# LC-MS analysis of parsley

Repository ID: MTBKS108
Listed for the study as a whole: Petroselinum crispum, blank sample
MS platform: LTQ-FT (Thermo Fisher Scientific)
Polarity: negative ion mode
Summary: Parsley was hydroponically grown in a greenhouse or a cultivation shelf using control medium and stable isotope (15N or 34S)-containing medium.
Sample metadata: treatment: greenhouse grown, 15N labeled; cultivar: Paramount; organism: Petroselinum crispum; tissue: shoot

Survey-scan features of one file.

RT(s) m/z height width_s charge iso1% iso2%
2733 913.2626 5.3e4 10 1 33 -
2733 927.2780 4.5e4 10 1 37 -
2733 933.4335 4.3e4 10 1 54 -
2733 847.3248 4.0e4 12 1 43 -
2733 877.3708 3.7e4 10 1 41 -
2733 897.4330 3.6e4 10 1 54 -
2733 1295.4854 3.6e4 10 1 62 -
2733 1227.3074 3.3e4 10 1 83 -
2733 431.6594 2.5e4 8 2 67 -
2733 137.0325 2.4e4 15 - - -
2733 122.3691 2.3e4 8 - - -
2733 1105.2319 2.2e4 15 - - -
2733 741.2619 2.0e4 10 - - -
2733 897.3602 1.9e4 12 - - -
2733 193.5848 1.7e4 10 - - -
2735 633.2409 7.4e4 17 1 27 -
2735 345.1560 5.5e4 17 - - -
2735 659.1833 3.8e4 12 - - -
2735 589.2509 3.3e4 15 - - -
2735 877.2982 2.7e4 8 1 39 -
2735 1065.4054 2.6e4 10 1 70 -
2735 863.2924 2.6e4 15 1 35 -
2735 947.4128 2.5e4 10 1 45 -
2735 1243.3597 2.5e4 17 1 73 -
2735 617.1731 2.4e4 12 - - -
2735 1091.3480 2.4e4 12 1 56 -
2735 935.4130 2.3e4 19 1 35 -
2735 935.3411 2.1e4 12 - - -
2735 937.2834 1.8e4 17 - - -
2735 915.2797 1.7e4 10 - - -
2737 1275.4232 9.6e4 12 1 59 25
2737 325.0933 8.3e4 10 - - -
2737 421.6355 7.1e4 12 2 26 -
2737 1333.4661 4.7e4 11 1 53 -
2737 1071.2861 4.5e4 15 1 52 -
2737 1127.3121 4.2e4 12 1 46 -
2737 827.2625 3.8e4 17 1 33 -
2737 281.4271 2.8e4 9 - - -
2737 863.2025 2.4e4 12 - - -
2737 985.3204 2.4e4 10 - - -
